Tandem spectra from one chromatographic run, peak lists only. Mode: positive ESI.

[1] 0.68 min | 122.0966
77.0392 47, 78.0416 5, 79.0546 37, 80.0576 9, 95.0483 18,
103.0546 88, 104.0581 12, 105.0460 16, 105.0705 100, 106.0727 16

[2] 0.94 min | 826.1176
188.0711 37, 189.0727 4, 205.0970 15, 622.0286 100, 623.0305 15

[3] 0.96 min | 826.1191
188.0712 36, 189.0742 8, 205.0975 13, 622.0286 100, 623.0293 14

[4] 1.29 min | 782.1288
144.0813 100, 145.0839 11, 161.1065 15, 622.0298 15

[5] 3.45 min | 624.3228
477.9885 4, 540.0064 11, 622.0289 100

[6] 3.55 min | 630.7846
70.0655 10, 201.1236 10, 203.1036 100, 204.1056 9, 209.0803 11,
215.1385 8, 229.1575 7, 244.0948 12, 298.1415 12, 299.1411 12,
320.0734 14, 343.1581 11, 408.1875 9, 409.1761 16, 419.1323 10,
426.2005 15, 427.2010 9, 516.1927 19

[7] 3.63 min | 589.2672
119.0819 8, 126.0381 8, 142.0889 12, 171.0600 23, 173.1268 16,
187.1085 100, 201.1228 9, 215.1039 27, 215.1388 33, 230.1125 12,
298.1413 44, 316.1517 32, 320.0715 11, 329.1556 9, 345.1434 35,
349.1180 24, 549.1796 18, 551.1785 7

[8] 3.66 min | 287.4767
86.0974 12, 127.0336 5, 130.0660 54, 131.0683 5, 157.0768 100,
158.0805 10, 185.0714 5, 203.0821 57, 204.0854 5, 234.1040 5,
254.0749 4

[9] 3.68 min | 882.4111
187.1449 35, 215.1396 53, 243.1341 10, 259.0950 44, 297.1090 21,
326.1729 11, 344.1838 34, 372.1778 28, 445.2356 11, 455.2158 23,
473.2253 100, 474.2292 19, 558.3177 26, 568.2948 12, 586.3093 48,
587.3106 20, 749.3737 11, 882.4065 28

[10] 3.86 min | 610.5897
86.0980 34, 137.0587 25, 143.1217 31, 156.0781 61, 173.0939 20,
209.0786 48, 223.0994 18, 267.1586 100, 309.1327 24, 309.1738 19,
323.1500 23, 329.1576 21, 341.1603 43, 347.1647 18, 351.1829 18,
353.1550 22, 365.1568 35, 367.1761 20

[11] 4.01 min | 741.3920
303.1694 1, 741.3922 100

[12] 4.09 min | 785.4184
133.0863 3, 180.1001 2, 247.1396 2, 249.1169 1, 283.1148 1,
303.1709 4, 304.1715 1, 345.1516 2, 383.1884 2, 391.1471 1,
411.1999 1, 413.1822 2, 415.2059 2, 425.2019 2, 459.2139 2,
468.2206 1, 473.1944 1, 785.4200 100

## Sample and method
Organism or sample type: Homo sapiens
Acquired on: maXis
Study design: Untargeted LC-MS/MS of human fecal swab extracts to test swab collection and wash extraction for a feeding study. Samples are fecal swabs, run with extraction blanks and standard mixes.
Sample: material: feces (swab extract); extract: 90% ethanol, resuspended in 50% methanol; method: C18 RP-UHPLC, positive ESI, Bruker maXis Impact HD
Data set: feeding study
Keywords: human, fecal, swab wash test
Accession: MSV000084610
